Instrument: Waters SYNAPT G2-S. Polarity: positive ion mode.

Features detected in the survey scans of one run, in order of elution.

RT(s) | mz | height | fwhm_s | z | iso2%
51 | 295.129 | 2.8e3 | 5 | - | -
51 | 231.145 | 2.2e3 | 9 | - | -
51 | 112.087 | 2.1e3 | 4 | - | -
51 | 199.108 | 2.0e3 | 9 | - | -
51 | 201.034 | 1.8e3 | 7 | - | -
51 | 298.114 | 1.8e3 | 4 | - | -
51 | 319.098 | 1.6e3 | 8 | - | -
51 | 212.091 | 1.5e3 | 8 | - | -
51 | 266.069 | 1.1e3 | 9 | - | -
51 | 228.069 | 8.9e2 | 6 | - | -
51 | 387.199 | 8.8e2 | 9 | - | -
51 | 332.077 | 8.3e2 | 9 | - | -
51 | 239.102 | 7.2e2 | 8 | - | -
51 | 326.090 | 6.4e2 | 9 | - | -
52 | 474.164 | 9.0e3 | 5 | - | -
52 | 180.052 | 7.5e3 | 4 | - | -
52 | 218.048 | 7.0e3 | 5 | - | -
52 | 170.045 | 6.0e3 | 6 | - | -
52 | 167.071 | 5.3e3 | 6 | - | -
52 | 124.040 | 5.3e3 | 4 | - | -
52 | 256.093 | 4.4e3 | 10 | - | -
52 | 245.150 | 4.3e3 | 6 | - | -
52 | 184.060 | 4.2e3 | 7 | - | -
52 | 208.063 | 4.2e3 | 5 | - | -
52 | 420.198 | 3.7e3 | 5 | - | -
52 | 217.118 | 3.3e3 | 7 | - | -
52 | 119.016 | 3.2e3 | 4 | - | -
52 | 243.145 | 2.6e3 | 4 | - | -
52 | 275.160 | 2.0e3 | 5 | - | -
52 | 253.119 | 1.8e3 | 5 | - | -
52 | 220.061 | 1.8e3 | 6 | - | -
52 | 246.042 | 1.7e3 | 9 | - | -
52 | 288.119 | 1.6e3 | 9 | - | -
52 | 204.087 | 1.6e3 | 7 | - | -
52 | 378.139 | 1.5e3 | 5 | - | -
52 | 198.088 | 1.4e3 | 8 | - | -
52 | 156.982 | 1.4e3 | 3 | - | -
52 | 270.107 | 1.1e3 | 9 | - | -
52 | 164.071 | 1.1e3 | 26 | - | -
52 | 275.124 | 1.1e3 | 11 | - | -
52 | 372.128 | 1.0e3 | 10 | - | -
52 | 355.064 | 9.1e2 | 7 | - | -
52 | 149.060 | 8.0e2 | 8 | - | -
52 | 198.113 | 7.9e2 | 5 | - | -
52 | 374.145 | 7.3e2 | 8 | - | -
52 | 206.048 | 6.2e2 | 13 | - | -
52 | 309.058 | 6.1e2 | 7 | - | -
53 | 164.057 | 6.5e3 | 5 | - | -
53 | 399.068 | 5.9e3 | 6 | - | -
53 | 223.108 | 5.0e3 | 6 | - | -
53 | 326.124 | 4.9e3 | 5 | 1 | -
53 | 383.095 | 4.8e3 | 6 | - | -
53 | 191.038 | 4.0e3 | 4 | - | -
53 | 220.083 | 2.7e3 | 4 | - | -
53 | 149.046 | 2.0e3 | 4 | - | -
53 | 472.143 | 7.9e2 | 9 | - | -
53 | 135.045 | 6.6e2 | 8 | - | -
53 | 237.124 | 5.9e2 | 12 | - | -
53 | 359.156 | 5.5e2 | 10 | - | -
54 | 262.038 | 8.8e3 | 3 | - | -
54 | 215.103 | 7.7e3 | 4 | - | -
54 | 156.066 | 7.2e3 | 5 | - | -
54 | 289.139 | 7.2e3 | 4 | - | -
54 | 354.080 | 3.0e3 | 4 | - | -
54 | 212.103 | 2.9e3 | 7 | - | -
54 | 225.085 | 2.9e3 | 5 | - | -
54 | 370.053 | 2.7e3 | 4 | - | -
54 | 347.156 | 2.7e3 | 4 | - | -
54 | 284.022 | 2.3e3 | 7 | - | -
54 | 100.076 | 2.2e3 | 8 | - | -
54 | 143.082 | 2.1e3 | 5 | - | -
54 | 332.097 | 1.8e3 | 6 | - | -
54 | 176.092 | 1.8e3 | 7 | - | -
54 | 197.092 | 1.6e3 | 4 | - | -
54 | 178.049 | 1.1e3 | 7 | - | -
54 | 444.195 | 1.0e3 | 4 | - | -
54 | 308.113 | 7.4e2 | 6 | - | -
54 | 255.100 | 4.7e2 | 7 | - | -
55 | 231.084 | 7.3e3 | 7 | - | -
55 | 216.033 | 7.2e3 | 3 | - | -
55 | 180.102 | 3.3e3 | 6 | - | -
55 | 223.020 | 2.5e3 | 4 | - | -
55 | 143.034 | 2.3e3 | 4 | - | -
55 | 226.107 | 2.1e3 | 4 | - | -
55 | 195.025 | 1.8e3 | 4 | - | -
55 | 287.082 | 1.8e3 | 7 | - | -
55 | 400.085 | 1.5e3 | 3 | - | -
55 | 275.072 | 1.2e3 | 6 | - | -
55 | 230.046 | 8.8e2 | 8 | - | -
55 | 201.124 | 8.3e2 | 6 | - | -
55 | 369.042 | 7.6e2 | 9 | - | -
55 | 252.053 | 4.2e2 | 9 | - | -
56 | 269.111 | 5.7e3 | 3 | - | -
56 | 187.108 | 3.8e3 | 5 | - | -
56 | 151.062 | 3.5e3 | 5 | - | -
56 | 169.098 | 3.4e3 | 6 | - | -
56 | 430.170 | 2.8e3 | 3 | - | -
56 | 134.082 | 2.4e3 | 5 | - | -
56 | 285.085 | 2.4e3 | 7 | - | -
56 | 198.075 | 2.3e3 | 11 | - | -
56 | 145.050 | 2.3e3 | 5 | - | -
56 | 227.139 | 2.0e3 | 8 | - | -
56 | 242.066 | 1.7e3 | 5 | - | -
56 | 141.102 | 1.4e3 | 3 | - | -
56 | 321.081 | 1.1e3 | 10 | - | -
56 | 187.058 | 9.4e2 | 4 | - | -
56 | 488.174 | 8.6e2 | 5 | - | -
56 | 150.066 | 7.5e2 | 6 | - | -
56 | 167.032 | 5.8e2 | 7 | - | -
57 | 421.084 | 5.8e3 | 4 | - | -
57 | 229.118 | 5.5e3 | 8 | - | -
57 | 286.140 | 5.4e3 | 4 | - | -
57 | 259.076 | 3.7e3 | 4 | - | -
57 | 416.155 | 2.7e3 | 5 | - | -
57 | 183.113 | 2.6e3 | 6 | - | -
57 | 158.081 | 2.5e3 | 6 | - | -
57 | 359.039 | 2.1e3 | 8 | - | -
57 | 228.085 | 1.9e3 | 7 | - | -
57 | 621.141 | 1.9e3 | 5 | - | -
57 | 254.149 | 1.6e3 | 4 | - | -
57 | 465.074 | 1.6e3 | 5 | - | -
57 | 348.069 | 1.5e3 | 5 | - | -
57 | 605.169 | 1.5e3 | 4 | - | -
57 | 188.057 | 1.4e3 | 3 | - | -
57 | 162.078 | 1.4e3 | 4 | - | -
57 | 181.097 | 1.3e3 | 21 | - | -
57 | 327.070 | 1.1e3 | 6 | - | -
57 | 331.062 | 9.6e2 | 4 | - | -
57 | 137.107 | 7.9e2 | 4 | - | -
57 | 247.129 | 6.6e2 | 5 | - | -
57 | 262.091 | 6.6e2 | 5 | - | -
57 | 194.119 | 4.7e2 | 7 | - | -
57 | 328.099 | 4.0e2 | 11 | - | -
58 | 142.050 | 3.8e3 | 4 | - | -
58 | 221.092 | 3.4e3 | 5 | - | -
58 | 139.050 | 2.3e3 | 3 | - | -
58 | 185.042 | 2.2e3 | 4 | - | -
58 | 261.145 | 1.5e3 | 4 | - | -
58 | 389.167 | 1.1e3 | 6 | - | -
58 | 180.066 | 1.1e3 | 20 | - | -
58 | 165.103 | 1.1e3 | 7 | - | -
58 | 187.019 | 1.1e3 | 7 | - | -
58 | 317.171 | 9.0e2 | 5 | - | -
58 | 243.043 | 8.7e2 | 7 | - | -
58 | 176.073 | 6.4e2 | 6 | - | -
58 | 291.154 | 6.0e2 | 17 | - | -
58 | 214.069 | 5.5e2 | 6 | - | -
59 | 291.105 | 3.0e3 | 3 | - | -
59 | 178.098 | 2.7e3 | 7 | - | -
59 | 370.172 | 2.6e3 | 4 | - | -
59 | 515.209 | 2.2e3 | 4 | - | -
59 | 207.113 | 1.7e3 | 6 | - | -
59 | 196.097 | 1.5e3 | 8 | - | -
59 | 604.256 | 1.3e3 | 4 | - | -
59 | 280.091 | 1.2e3 | 4 | - | -
59 | 361.038 | 1.2e3 | 11 | - | -
59 | 516.219 | 9.2e2 | 4 | - | -
59 | 616.761 | 8.1e2 | 4 | - | -
59 | 171.064 | 7.7e2 | 4 | - | -
59 | 199.058 | 5.7e2 | 7 | - | -
59 | 148.076 | 5.2e2 | 7 | - | -
60 | 185.092 | 5.0e3 | 4 | - | -
60 | 226.119 | 3.5e3 | 5 | - | -
60 | 167.082 | 3.4e3 | 7 | - | -
60 | 149.071 | 2.8e3 | 4 | - | -
60 | 133.032 | 2.8e3 | 4 | - | -
60 | 194.081 | 2.3e3 | 4 | - | -
60 | 261.054 | 2.3e3 | 4 | - | -
60 | 211.108 | 1.6e3 | 4 | - | -
60 | 140.035 | 9.2e2 | 7 | - | -
60 | 178.951 | 6.7e2 | 11 | - | -
60 | 277.868 | 6.0e2 | 12 | - | -
60 | 241.118 | 4.8e2 | 5 | - | -
61 | 215.139 | 4.5e3 | 4 | - | -
61 | 220.919 | 3.4e3 | 11 | - | -
61 | 270.096 | 2.1e3 | 4 | - | -
61 | 282.134 | 1.7e3 | 4 | - | -
61 | 163.123 | 1.7e3 | 5 | - | -
61 | 407.114 | 1.6e3 | 5 | - | -
61 | 423.089 | 1.5e3 | 5 | - | -
61 | 206.102 | 1.1e3 | 4 | - | -
61 | 817.333 | 8.7e2 | 4 | - | -
61 | 280.952 | 8.4e2 | 11 | - | -
61 | 263.888 | 7.8e2 | 12 | - | -
61 | 156.113 | 6.3e2 | 7 | - | -
61 | 221.129 | 6.2e2 | 12 | - | -
61 | 273.896 | 5.8e2 | 11 | - | -
61 | 269.161 | 4.5e2 | 11 | - | -
62 | 130.087 | 9.3e3 | 5 | - | -
62 | 172.097 | 8.4e3 | 6 | - | -
62 | 223.144 | 6.1e3 | 3 | - | -
62 | 251.064 | 5.8e3 | 4 | - | -
62 | 225.124 | 5.0e3 | 5 | - | -
62 | 126.092 | 5.0e3 | 5 | - | -
62 | 305.090 | 4.7e3 | 4 | - | -
62 | 289.116 | 4.0e3 | 4 | - | -
62 | 249.123 | 3.5e3 | 3 | - | -
62 | 210.076 | 2.8e3 | 4 | - | -
62 | 104.071 | 2.4e3 | 4 | - | -
62 | 270.109 | 2.0e3 | 6 | - | -
62 | 311.124 | 1.7e3 | 8 | - | -
62 | 179.118 | 1.7e3 | 7 | - | -
62 | 526.127 | 1.4e3 | 5 | - | -
62 | 298.092 | 1.4e3 | 7 | - | -
62 | 267.615 | 1.0e3 | 3 | - | -
62 | 413.105 | 1.0e3 | 6 | - | -
62 | 128.107 | 9.7e2 | 5 | - | -
62 | 300.144 | 9.6e2 | 4 | - | -
62 | 429.080 | 9.1e2 | 7 | - | -
62 | 297.057 | 9.1e2 | 5 | - | -
62 | 313.052 | 7.4e2 | 13 | - | -
62 | 266.925 | 5.8e2 | 4 | - | -
62 | 329.027 | 5.1e2 | 6 | - | -
62 | 279.135 | 4.3e2 | 7 | - | -
62 | 133.077 | 4.2e2 | 5 | - | -
63 | 146.060 | 6.8e3 | 4 | - | -
63 | 237.087 | 3.7e3 | 4 | - | -
63 | 361.208 | 3.4e3 | 4 | - | -
63 | 402.144 | 2.3e3 | 4 | - | -
63 | 248.914 | 2.1e3 | 9 | - | -
63 | 340.064 | 1.7e3 | 3 | - | -
63 | 286.091 | 1.6e3 | 6 | - | -
63 | 262.941 | 1.4e3 | 9 | - | -
63 | 332.077 | 1.3e3 | 14 | - | -
63 | 348.051 | 1.2e3 | 12 | - | -
63 | 249.873 | 1.1e3 | 16 | - | -
63 | 314.066 | 9.8e2 | 10 | - | -
63 | 367.103 | 8.3e2 | 3 | - | -
63 | 260.023 | 8.3e2 | 6 | - | -
63 | 238.929 | 7.4e2 | 10 | - | -
63 | 301.150 | 5.0e2 | 8 | - | -
63 | 138.092 | 4.5e2 | 11 | - | -
63 | 383.073 | 3.9e2 | 11 | - | -
63 | 111.044 | 3.8e2 | 11 | - | -
64 | 150.055 | 4.8e3 | 5 | - | -
64 | 233.113 | 3.7e3 | 8 | - | -
64 | 170.093 | 2.8e3 | 6 | - | -
64 | 215.103 | 2.5e3 | 5 | - | -
64 | 134.027 | 1.7e3 | 9 | - | -
64 | 176.038 | 1.2e3 | 5 | - | -
64 | 308.893 | 1.0e3 | 14 | - | -
64 | 203.049 | 8.2e2 | 6 | - | -
64 | 287.073 | 7.5e2 | 12 | - | -
64 | 472.203 | 6.8e2 | 7 | - | -
64 | 272.114 | 5.9e2 | 8 | - | -
65 | 616.258 | 3.9e3 | 6 | 1 | -
65 | 159.075 | 2.6e3 | 5 | - | -
65 | 186.076 | 2.3e3 | 7 | - | -
65 | 150.103 | 1.2e3 | 6 | - | -
65 | 212.054 | 9.6e2 | 8 | - | -
65 | 214.118 | 8.3e2 | 5 | - | -
65 | 296.073 | 5.0e2 | 9 | - | -
67 | 108.045 | 7.4e3 | 7 | - | -
67 | 127.039 | 5.8e3 | 6 | - | -
67 | 168.065 | 5.2e3 | 6 | - | -
67 | 132.102 | 3.1e3 | 7 | - | -
67 | 422.196 | 3.0e3 | 4 | - | -
67 | 229.065 | 2.0e3 | 6 | - | -
67 | 416.177 | 2.0e3 | 4 | - | -
67 | 169.007 | 1.7e3 | 5 | - | -
67 | 135.056 | 1.4e3 | 7 | - | -
67 | 244.080 | 5.9e2 | 18 | - | -
67 | 207.076 | 5.6e2 | 7 | - | -
67 | 172.061 | 5.6e2 | 9 | - | -
67 | 432.092 | 4.7e2 | 5 | - | -
68 | 303.112 | 9.5e3 | 5 | - | -
68 | 195.077 | 5.8e3 | 3 | - | -
68 | 110.060 | 5.7e3 | 6 | - | -
68 | 302.182 | 3.2e3 | 5 | - | -
68 | 158.081 | 3.1e3 | 5 | - | -
68 | 126.055 | 2.6e3 | 7 | - | -
68 | 122.024 | 2.4e3 | 6 | - | -
68 | 237.018 | 2.0e3 | 4 | - | -
68 | 456.711 | 1.4e3 | 5 | - | -
68 | 492.255 | 1.1e3 | 6 | - | -
68 | 283.130 | 9.4e2 | 4 | - | -
68 | 143.034 | 7.8e2 | 8 | - | -
68 | 343.197 | 5.5e2 | 8 | - | -
68 | 389.157 | 4.6e2 | 8 | - | -
68 | 407.221 | 3.8e2 | 6 | - | -
69 | 114.067 | 5.6e3 | 5 | - | -
69 | 230.114 | 5.1e3 | 4 | - | -
69 | 343.161 | 3.3e3 | 7 | - | -
69 | 100.076 | 2.4e3 | 14 | - | -
69 | 261.098 | 2.2e3 | 6 | - | -
69 | 205.053 | 1.8e3 | 8 | - | -
69 | 222.080 | 1.7e3 | 8 | - | -
69 | 244.129 | 1.6e3 | 6 | - | -
69 | 508.734 | 1.2e3 | 6 | - | -
69 | 250.074 | 1.1e3 | 7 | - | -
69 | 103.009 | 1.0e3 | 31 | - | -
69 | 976.384 | 9.6e2 | 4 | - | -
69 | 146.081 | 8.7e2 | 8 | - | -
70 | 359.037 | 8.9e3 | 4 | 1 | 12
70 | 145.050 | 8.3e3 | 5 | - | -
70 | 127.123 | 2.6e3 | 4 | - | -
70 | 210.076 | 2.6e3 | 5 | - | -
70 | 327.090 | 2.4e3 | 5 | - | -
70 | 208.100 | 2.2e3 | 4 | - | -
70 | 198.124 | 2.0e3 | 6 | - | -
70 | 375.115 | 1.9e3 | 7 | - | -
70 | 251.103 | 1.9e3 | 5 | - | -
70 | 304.083 | 1.8e3 | 7 | - | -
70 | 143.082 | 1.7e3 | 6 | - | -
70 | 283.139 | 1.6e3 | 5 | - | -
70 | 313.049 | 1.2e3 | 3 | - | -
70 | 243.073 | 1.2e3 | 4 | - | -
70 | 102.013 | 1.1e3 | 34 | - | -
70 | 462.196 | 1.0e3 | 5 | - | -
70 | 330.085 | 9.9e2 | 4 | - | -
70 | 167.118 | 8.3e2 | 7 | - | -
70 | 336.888 | 8.2e2 | 17 | - | -
70 | 365.044 | 6.3e2 | 6 | - | -
71 | 148.040 | 7.0e3 | 5 | - | -
71 | 301.085 | 4.3e3 | 4 | - | -
71 | 258.134 | 4.0e3 | 9 | - | -
71 | 193.100 | 3.0e3 | 4 | - | -
71 | 230.139 | 3.0e3 | 6 | - | -
71 | 224.129 | 2.0e3 | 4 | - | -
71 | 167.032 | 1.9e3 | 5 | - | -
71 | 164.036 | 9.3e2 | 6 | - | -
71 | 385.116 | 7.6e2 | 6 | - | -
71 | 316.138 | 4.7e2 | 10 | - | -
72 | 217.118 | 8.3e3 | 4 | - | -
72 | 200.103 | 6.8e3 | 4 | - | -
72 | 182.080 | 6.8e3 | 5 | - | -
72 | 255.074 | 6.1e3 | 4 | - | -
72 | 199.108 | 5.9e3 | 4 | - | -
72 | 157.097 | 5.5e3 | 4 | - | -
72 | 215.139 | 5.0e3 | 4 | 1 | -
72 | 175.108 | 4.3e3 | 4 | - | -
72 | 223.127 | 4.2e3 | 4 | - | -
72 | 382.149 | 4.1e3 | 5 | - | -
72 | 146.060 | 3.8e3 | 4 | - | -
72 | 259.087 | 2.6e3 | 4 | - | -
72 | 242.113 | 2.3e3 | 6 | - | -
72 | 302.067 | 2.0e3 | 5 | - | -
72 | 221.081 | 1.5e3 | 4 | - | -
72 | 237.087 | 1.4e3 | 4 | - | -
72 | 432.150 | 1.2e3 | 4 | - | -
72 | 206.118 | 1.1e3 | 5 | - | -
72 | 131.003 | 1.1e3 | 21 | - | -
72 | 318.039 | 1.1e3 | 5 | - | -
72 | 204.124 | 1.0e3 | 6 | - | -
72 | 171.113 | 1.0e3 | 5 | - | -
72 | 202.119 | 9.4e2 | 8 | - | -
72 | 126.022 | 5.8e2 | 8 | - | -
72 | 371.057 | 5.7e2 | 7 | - | -
72 | 374.144 | 4.5e2 | 9 | - | -
72 | 121.019 | 4.0e2 | 16 | - | -
73 | 198.075 | 6.2e3 | 5 | - | -
73 | 313.151 | 4.6e3 | 7 | - | -
73 | 152.034 | 3.9e3 | 9 | - | -
73 | 147.046 | 2.9e3 | 4 | - | -
73 | 137.060 | 2.8e3 | 3 | - | -
73 | 294.155 | 2.3e3 | 19 | - | -
73 | 158.118 | 2.2e3 | 9 | - | -
73 | 449.230 | 1.4e3 | 4 | - | -
73 | 170.045 | 1.4e3 | 6 | - | -
73 | 169.061 | 1.1e3 | 8 | - | -
73 | 198.088 | 1.0e3 | 5 | - | -
73 | 116.976 | 1.0e3 | 14 | - | -
73 | 130.008 | 1.0e3 | 16 | - | -
73 | 501.230 | 9.3e2 | 4 | - | -
73 | 119.049 | 9.1e2 | 5 | - | -
73 | 114.055 | 9.1e2 | 11 | - | -
73 | 243.146 | 8.3e2 | 5 | - | -
73 | 483.122 | 8.2e2 | 5 | - | -
73 | 302.134 | 7.3e2 | 6 | - | -
73 | 176.128 | 6.2e2 | 6 | - | -
73 | 344.095 | 6.0e2 | 5 | - | -
73 | 284.123 | 5.9e2 | 12 | - | -
73 | 244.064 | 5.1e2 | 6 | - | -
74 | 265.085 | 5.6e3 | 6 | 1 | -
74 | 353.084 | 4.4e3 | 3 | - | -
74 | 240.086 | 2.3e3 | 4 | - | -
74 | 156.113 | 2.1e3 | 5 | - | -
74 | 218.103 | 1.7e3 | 5 | - | -
74 | 158.003 | 7.6e2 | 10 | - | -
75 | 230.114 | 6.7e3 | 4 | - | -
75 | 237.124 | 4.9e3 | 4 | - | -
75 | 243.044 | 4.8e3 | 4 | - | -
75 | 343.161 | 4.6e3 | 4 | - | -
75 | 307.060 | 4.5e3 | 3 | - | -
75 | 301.140 | 3.9e3 | 7 | - | -
75 | 243.079 | 3.3e3 | 5 | - | -
75 | 341.047 | 1.9e3 | 8 | - | -
75 | 477.741 | 1.8e3 | 4 | 2 | -
75 | 261.054 | 1.8e3 | 7 | - | -
75 | 529.224 | 1.7e3 | 4 | - | -
75 | 214.107 | 1.6e3 | 4 | - | -
75 | 110.060 | 1.5e3 | 5 | - | -
75 | 137.046 | 1.4e3 | 4 | - | -
75 | 186.021 | 1.4e3 | 16 | - | -
75 | 288.101 | 1.4e3 | 6 | - | -
75 | 322.185 | 9.5e2 | 4 | - | -
75 | 119.016 | 9.1e2 | 6 | - | -
75 | 174.022 | 5.9e2 | 4 | - | -
75 | 384.186 | 5.0e2 | 5 | - | -
75 | 163.041 | 4.3e2 | 18 | - | -
